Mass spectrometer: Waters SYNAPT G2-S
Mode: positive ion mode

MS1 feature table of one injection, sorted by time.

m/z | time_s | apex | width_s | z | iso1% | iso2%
70.935 | 255 | 1.7e2 | 7 | - | - | -
199.146 | 256 | 1.8e2 | 5 | - | - | -
161.003 | 256 | 1.7e2 | 6 | - | - | -
177.951 | 256 | 1.5e2 | 5 | - | - | -
94.958 | 256 | 1.4e2 | 4 | - | - | -
281.097 | 256 | 1.2e2 | 8 | - | - | -
114.059 | 256 | 6.3e1 | 3 | - | - | -
133.095 | 256 | 1.9e2 | 4 | - | - | -
192.942 | 256 | 1.7e2 | 3 | - | - | -
285.293 | 256 | 1.3e2 | 4 | - | - | -
178.904 | 256 | 1.2e2 | 5 | - | - | -
168.948 | 256 | 1.2e2 | 8 | - | - | -
230.885 | 257 | 3.5e2 | 4 | - | - | -
229.138 | 257 | 1.9e2 | 8 | - | - | -
140.061 | 257 | 1.4e2 | 4 | - | - | -
195.119 | 257 | 1.1e2 | 4 | - | - | -
114.977 | 257 | 1.1e2 | 10 | - | - | -
177.122 | 257 | 1.1e2 | 7 | - | - | -
181.984 | 257 | 9.1e1 | 5 | - | - | -
170.112 | 257 | 2.0e2 | 5 | - | - | -
172.971 | 257 | 2.0e2 | 5 | - | - | -
179.102 | 257 | 1.9e2 | 4 | - | - | -
179.057 | 257 | 1.8e2 | 6 | - | - | -
218.926 | 257 | 1.1e2 | 6 | - | - | -
103.949 | 258 | 8.9e1 | 14 | - | - | -
149.017 | 258 | 4.5e2 | 4 | - | - | -
114.963 | 258 | 2.3e2 | 8 | - | - | -
112.962 | 258 | 2.0e2 | 7 | - | - | -
282.904 | 258 | 1.3e2 | 5 | - | - | -
216.098 | 258 | 1.1e2 | 10 | - | - | -
93.967 | 258 | 9.8e1 | 9 | - | - | -
140.063 | 259 | 1.6e2 | 4 | - | - | -
138.982 | 259 | 1.3e2 | 3 | - | - | -
133.920 | 259 | 1.3e2 | 6 | - | - | -
220.933 | 259 | 1.1e2 | 8 | - | - | -
135.038 | 260 | 1.9e2 | 7 | - | - | -
135.074 | 260 | 1.9e2 | 9 | - | - | -
193.925 | 260 | 1.7e2 | 5 | - | - | -
122.051 | 260 | 8.5e1 | 5 | - | - | -
191.936 | 260 | 4.5e2 | 20 | - | - | -
192.154 | 260 | 4.0e2 | 12 | - | - | -
268.910 | 260 | 2.5e2 | 12 | - | - | -
161.090 | 260 | 2.1e2 | 11 | - | - | -
201.884 | 260 | 1.4e2 | 6 | - | - | -
96.966 | 260 | 1.4e2 | 4 | - | - | -
187.120 | 260 | 1.2e2 | 10 | - | - | -
182.956 | 261 | 3.7e2 | 4 | - | - | -
284.234 | 261 | 2.7e2 | 4 | - | - | -
214.140 | 261 | 2.0e2 | 6 | - | - | -
130.002 | 262 | 1.7e2 | 5 | - | - | -
391.264 | 262 | 1.6e2 | 7 | - | - | -
145.029 | 262 | 1.5e2 | 7 | - | - | -
138.957 | 262 | 2.1e2 | 8 | - | - | -
143.953 | 262 | 1.6e2 | 9 | - | - | -
285.296 | 262 | 1.3e2 | 6 | - | - | -
204.113 | 262 | 8.3e1 | 6 | - | - | -
177.942 | 263 | 1.9e2 | 7 | - | - | -
127.949 | 265 | 1.5e2 | 7 | - | - | -
212.970 | 265 | 1.1e2 | 8 | - | - | -
100.949 | 265 | 3.2e2 | 9 | - | - | -
102.006 | 266 | 4.1e2 | 6 | - | - | -
429.249 | 266 | 2.7e2 | 4 | - | - | -
138.966 | 266 | 2.0e2 | 2 | - | - | -
140.955 | 266 | 1.7e2 | 6 | - | - | -
101.957 | 267 | 1.9e2 | 9 | - | - | -
184.988 | 267 | 1.9e2 | 23 | - | - | -
138.985 | 267 | 2.2e2 | 3 | - | - | -
114.964 | 267 | 2.1e2 | 4 | - | - | -
181.929 | 267 | 2.0e2 | 5 | - | - | -
138.961 | 267 | 1.8e2 | 5 | - | - | -
222.125 | 267 | 1.5e2 | 5 | - | - | -
78.978 | 267 | 1.3e2 | 6 | - | - | -
136.925 | 268 | 2.4e2 | 6 | - | - | -
144.988 | 268 | 1.6e2 | 4 | - | - | -
130.960 | 268 | 1.6e2 | 9 | - | - | -
135.075 | 268 | 1.6e2 | 4 | - | - | -
156.956 | 268 | 1.6e2 | 8 | - | - | -
90.969 | 268 | 9.4e1 | 6 | - | - | -
114.999 | 268 | 9.3e1 | 5 | - | - | -
155.971 | 268 | 7.7e1 | 4 | - | - | -
197.123 | 269 | 2.7e2 | 5 | - | - | -
383.262 | 269 | 2.6e2 | 3 | - | - | -
233.098 | 269 | 1.5e2 | 5 | - | - | -
384.266 | 269 | 1.2e2 | 7 | - | - | -
170.973 | 270 | 4.0e2 | 7 | - | - | -
125.980 | 270 | 3.2e2 | 5 | - | - | -
166.956 | 270 | 2.0e2 | 6 | - | - | -
122.053 | 270 | 1.7e2 | 9 | - | - | -
182.957 | 270 | 3.4e2 | 10 | - | - | -
177.122 | 270 | 2.4e2 | 8 | - | - | -
100.925 | 270 | 2.3e2 | 4 | - | - | -
193.924 | 270 | 1.6e2 | 5 | - | - | -
200.141 | 271 | 4.7e2 | 13 | - | - | -
174.123 | 271 | 2.5e2 | 6 | - | - | -
192.933 | 271 | 1.9e2 | 4 | - | - | -
192.939 | 271 | 2.8e2 | 5 | - | - | -
195.116 | 271 | 2.0e2 | 5 | - | - | -
157.075 | 271 | 1.2e2 | 6 | - | - | -
233.095 | 272 | 1.2e2 | 8 | - | - | -
118.079 | 272 | 2.5e2 | 9 | - | - | -
246.860 | 273 | 2.0e2 | 3 | - | - | -
109.962 | 273 | 1.9e2 | 4 | - | - | -
93.967 | 273 | 1.3e2 | 15 | - | - | -
105.946 | 273 | 9.3e1 | 9 | - | - | -
98.963 | 273 | 2.1e2 | 8 | - | - | -
179.102 | 273 | 1.4e2 | 19 | - | - | -
140.063 | 273 | 1.2e2 | 10 | - | - | -
192.155 | 274 | 3.6e2 | 11 | - | - | -
284.236 | 274 | 3.4e2 | 7 | - | - | -
192.142 | 274 | 2.6e2 | 8 | - | - | -
143.953 | 274 | 2.4e2 | 10 | - | - | -
136.924 | 274 | 2.1e2 | 12 | - | - | -
293.108 | 274 | 2.3e2 | 7 | - | - | -
154.977 | 274 | 2.2e2 | 17 | - | - | -
130.000 | 274 | 1.1e2 | 3 | - | - | -
281.098 | 275 | 1.4e2 | 6 | - | - | -
155.111 | 275 | 1.1e2 | 7 | - | - | -
209.923 | 276 | 2.7e2 | 12 | - | - | -
161.007 | 276 | 2.3e2 | 9 | - | - | -
131.945 | 276 | 2.0e2 | 11 | - | - | -
126.964 | 277 | 4.0e2 | 4 | - | - | -
152.974 | 277 | 1.8e2 | 7 | - | - | -
219.053 | 278 | 3.3e2 | 9 | - | - | -
268.911 | 278 | 3.0e2 | 8 | - | - | -
201.883 | 278 | 1.6e2 | 9 | - | - | -
182.024 | 278 | 1.6e2 | 8 | - | - | -
383.263 | 278 | 1.3e2 | 11 | - | - | -
162.107 | 279 | 4.6e2 | 5 | - | - | -
130.060 | 279 | 1.9e2 | 7 | - | - | -
140.995 | 279 | 1.7e2 | 12 | - | - | -
103.948 | 279 | 1.4e2 | 6 | - | - | -
268.906 | 280 | 3.5e2 | 8 | - | - | -
214.137 | 280 | 2.8e2 | 4 | - | - | -
151.916 | 280 | 2.5e2 | 9 | - | - | -
114.958 | 280 | 1.7e2 | 12 | - | - | -
105.026 | 280 | 1.6e2 | 8 | - | - | -
92.960 | 281 | 2.2e2 | 8 | - | - | -
367.267 | 281 | 1.0e2 | 3 | - | - | -
236.937 | 281 | 7.0e1 | 9 | - | - | -
293.111 | 281 | 2.3e2 | 6 | - | - | -
384.272 | 281 | 1.7e2 | 11 | - | - | -
112.950 | 281 | 1.6e2 | 8 | - | - | -
233.095 | 281 | 1.2e2 | 7 | - | - | -
197.127 | 282 | 2.8e2 | 4 | - | - | -
142.959 | 282 | 2.7e2 | 9 | - | - | -
124.949 | 282 | 1.9e2 | 5 | - | - | -
145.029 | 282 | 1.5e2 | 11 | - | - | -
179.059 | 282 | 2.7e2 | 8 | - | - | -
140.989 | 282 | 1.7e2 | 3 | - | - | -
312.327 | 283 | 4.4e2 | 3 | - | - | -
141.929 | 283 | 9.3e1 | 6 | - | - | -
139.958 | 283 | 1.6e2 | 4 | - | - | -
149.091 | 283 | 1.1e2 | 5 | - | - | -
136.915 | 284 | 2.1e2 | 11 | - | - | -
199.144 | 284 | 1.9e2 | 2 | - | - | -
127.950 | 284 | 1.5e2 | 9 | - | - | -
190.929 | 285 | 3.6e2 | 14 | - | - | -
192.944 | 285 | 2.8e2 | 11 | - | - | -
199.175 | 285 | 2.4e2 | 6 | - | - | -
429.248 | 285 | 2.1e2 | 18 | - | - | -
122.053 | 285 | 1.7e2 | 4 | - | - | -
220.933 | 285 | 7.8e1 | 3 | - | - | -
138.956 | 285 | 1.6e2 | 5 | - | - | -
172.973 | 285 | 1.3e2 | 5 | - | - | -
135.985 | 286 | 2.0e2 | 12 | - | - | -
184.987 | 286 | 2.8e2 | 3 | - | - | -
170.092 | 286 | 2.5e2 | 3 | - | - | -
204.112 | 286 | 2.0e2 | 9 | - | - | -
192.947 | 286 | 1.8e2 | 2 | - | - | -
219.896 | 286 | 1.6e2 | 8 | - | - | -
97.984 | 286 | 1.5e2 | 8 | - | - | -
110.003 | 286 | 1.4e2 | 8 | - | - | -
102.006 | 287 | 3.8e2 | 10 | - | - | -
218.105 | 287 | 2.4e2 | 5 | - | - | -
144.986 | 287 | 1.4e2 | 4 | - | - | -
134.935 | 287 | 2.7e2 | 10 | - | - | -
268.909 | 287 | 2.2e2 | 6 | - | - | -
233.068 | 287 | 2.0e2 | 9 | - | - | -
193.925 | 287 | 1.7e2 | 19 | - | - | -
173.045 | 287 | 1.6e2 | 7 | - | - | -
115.957 | 287 | 1.4e2 | 3 | - | - | -
192.143 | 288 | 2.0e2 | 5 | - | - | -
197.123 | 290 | 2.7e2 | 18 | - | - | -
163.035 | 290 | 2.5e2 | 10 | - | - | -
174.144 | 290 | 2.4e2 | 8 | - | - | -
135.074 | 290 | 2.2e2 | 12 | - | - | -
114.963 | 290 | 1.9e2 | 13 | - | - | -
111.085 | 290 | 1.5e2 | 36 | - | - | -
89.933 | 290 | 3.3e2 | 6 | - | - | -
125.099 | 290 | 2.5e2 | 7 | - | - | -
161.009 | 290 | 2.3e2 | 5 | - | - | -
223.903 | 290 | 1.2e2 | 7 | - | - | -
383.263 | 291 | 1.8e2 | 5 | - | - | -
122.064 | 291 | 1.0e2 | 5 | - | - | -
161.090 | 292 | 3.2e2 | 6 | - | - | -
177.943 | 292 | 2.6e2 | 4 | - | - | -
192.942 | 292 | 2.6e2 | 4 | - | - | -
140.063 | 292 | 2.0e2 | 6 | - | - | -
236.935 | 292 | 9.4e1 | 5 | - | - | -
124.949 | 293 | 4.1e2 | 4 | - | - | -
